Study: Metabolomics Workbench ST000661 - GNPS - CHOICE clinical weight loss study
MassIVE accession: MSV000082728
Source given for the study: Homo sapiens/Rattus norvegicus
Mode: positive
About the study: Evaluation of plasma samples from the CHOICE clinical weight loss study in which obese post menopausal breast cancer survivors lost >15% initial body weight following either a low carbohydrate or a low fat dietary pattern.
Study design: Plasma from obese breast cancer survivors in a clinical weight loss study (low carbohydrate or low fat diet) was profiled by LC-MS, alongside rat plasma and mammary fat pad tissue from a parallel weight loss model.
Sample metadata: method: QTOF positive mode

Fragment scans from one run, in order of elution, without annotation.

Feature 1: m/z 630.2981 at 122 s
strong (>30%): 527.2074 630.3065
medium (5-30%): 262.0797 304.0280 532.3376 534.3235
weak (<5%): 203.0056 473.2607

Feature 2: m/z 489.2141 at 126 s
strong (>30%): 321.0299 377.0926 433.1549 489.2180
medium (5-30%): 147.0212
weak (<5%): 175.0158 241.0634

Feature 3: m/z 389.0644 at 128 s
strong (>30%): 116.9685 195.0361
medium (5-30%): 371.0554
weak (<5%): 134.9799 389.0676

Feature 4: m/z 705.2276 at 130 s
strong (>30%): 217.0166 511.1997 705.2269
medium (5-30%): 455.1366

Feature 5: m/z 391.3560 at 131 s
strong (>30%): 116.9658 149.0246 195.0369 196.0417 197.0409 373.0586 391.3613
medium (5-30%): 57.0738 95.0851 167.0357 197.0538 265.2087 345.2781
weak (<5%): 113.1380

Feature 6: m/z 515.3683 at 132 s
strong (>30%): 411.1646 515.3706
medium (5-30%): 195.0387 247.1688 265.1836 273.1926 321.2382 429.1889 453.1735 453.2005 455.1952 513.7291
weak (<5%): 455.1776 469.8077

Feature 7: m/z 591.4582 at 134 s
strong (>30%): 490.2269 591.4594
medium (5-30%): 232.9853 339.2501 489.2226 531.2789 531.3378 573.4412
weak (<5%): 509.2027 531.1995 555.4368 559.3975 573.4144 573.4684

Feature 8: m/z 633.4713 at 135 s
strong (>30%): 573.4162
medium (5-30%): 295.1932 299.1382 551.4301 591.4302 615.4251
weak (<5%): 429.1595 573.2078

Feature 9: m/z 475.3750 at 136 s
strong (>30%): 295.1951 355.2171
medium (5-30%): 313.2059 355.2608 397.3532 415.2353 415.2754
weak (<5%): 232.9814 355.2427

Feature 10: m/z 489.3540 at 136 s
strong (>30%): 232.9825 489.3554
medium (5-30%): 146.8705 148.8893 250.9953 265.1773 294.9964 295.1938 433.1509 445.3271 471.3529 487.6742
weak (<5%): 377.0939 387.1111

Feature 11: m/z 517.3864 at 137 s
strong (>30%): 517.3857
medium (5-30%): 397.1881 461.1993
weak (<5%): 69.0700 237.1484 295.1985 303.2306 415.1921 457.2032 457.2590 463.3618 481.3262

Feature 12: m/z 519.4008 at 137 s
strong (>30%): 519.4027
medium (5-30%): 460.2454 465.3528 501.3979
weak (<5%): 173.1248 459.2747 483.4174 501.4097

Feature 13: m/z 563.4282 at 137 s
strong (>30%): 563.4271
medium (5-30%): 339.2509
weak (<5%): 59.0640 162.9568 184.0737 283.1864 283.2011 307.0120 339.2729 342.3184 504.2556 504.2696 527.3724 545.4183

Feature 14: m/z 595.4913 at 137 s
strong (>30%): 401.1937 559.4689 577.4830 595.4902
medium (5-30%): 279.2304 375.3657 391.3535 405.3677 435.3396 475.2401 535.2835 535.3138 535.3625 560.4658

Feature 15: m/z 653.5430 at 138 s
strong (>30%): 296.1971 552.4332 653.5449
medium (5-30%): 59.0640 184.0720 295.1989 459.3360 459.3509 552.4576 593.2961 593.4133 635.4261 635.4523 650.3939

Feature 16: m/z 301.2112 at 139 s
strong (>30%): 301.2115
medium (5-30%): 180.9825
weak (<5%): 98.9747 284.2589

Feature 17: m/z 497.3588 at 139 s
strong (>30%): 497.3619
medium (5-30%): 184.0720 184.0880 377.1988 437.0294 437.2131 443.3821 461.4079 479.3325
weak (<5%): 274.1885

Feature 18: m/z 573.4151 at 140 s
strong (>30%): 195.0376 453.1862 513.3253 573.4191
medium (5-30%): 341.3073 471.1932 513.2314 519.4273 537.4314 555.4431

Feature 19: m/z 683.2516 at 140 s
strong (>30%): 427.0093 683.2551
medium (5-30%): 232.9816 324.9076 445.0228 489.3455 554.8446
weak (<5%): 146.8761 554.8249

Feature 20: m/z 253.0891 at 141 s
strong (>30%): 59.0635 116.9685 195.0352
medium (5-30%): 134.9803 253.0897
weak (<5%): 88.9388 114.9530 152.9897

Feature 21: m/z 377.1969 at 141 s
strong (>30%): 256.9654 295.1949
medium (5-30%): 295.2185 313.2069 336.2195 377.1935
weak (<5%): 274.9705

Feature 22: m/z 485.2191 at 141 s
strong (>30%): 279.1176 485.2238
medium (5-30%): 271.2054 429.1612

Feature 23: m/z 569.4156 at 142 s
strong (>30%): 466.2325 524.3636 533.4519 534.4558 534.4852 551.4565

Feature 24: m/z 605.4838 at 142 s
strong (>30%): 217.0170 547.3533 587.4608
medium (5-30%): 59.0650 411.0502 506.3911 524.3749 547.3765 587.4304
weak (<5%): 59.0722

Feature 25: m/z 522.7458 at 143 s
strong (>30%): 184.0740 406.3785 487.4146
medium (5-30%): 104.1038 104.1099 149.1323

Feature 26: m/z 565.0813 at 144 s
strong (>30%): 195.0350 371.0548
medium (5-30%): 268.9467 329.0067 565.0839
weak (<5%): 116.9670

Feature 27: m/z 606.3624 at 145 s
strong (>30%): 606.3644
medium (5-30%): 104.1088 217.0182 266.0652 412.0525 487.2756 490.3093
weak (<5%): 184.0737 218.0215 411.0589 443.2441 546.3434 562.2476 588.3607

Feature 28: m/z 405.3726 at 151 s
strong (>30%): 323.2119 405.3703
medium (5-30%): 81.0693 195.0394 279.2384 305.2293 364.2477
weak (<5%): 109.1039 116.9728 173.1384 211.0508 235.2423 321.2794 322.2105

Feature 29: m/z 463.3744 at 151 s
strong (>30%): 403.2140 463.3771
medium (5-30%): 321.2154
weak (<5%): 59.0628 195.0365 239.1719 321.2393 403.2448 445.3686

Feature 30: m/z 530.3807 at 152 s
strong (>30%): 471.3067 530.3786
medium (5-30%): 104.1096 279.9519 319.1971 334.1677 341.3070 347.3456 445.3329 470.1245 489.1787 489.3312
weak (<5%): 217.0188
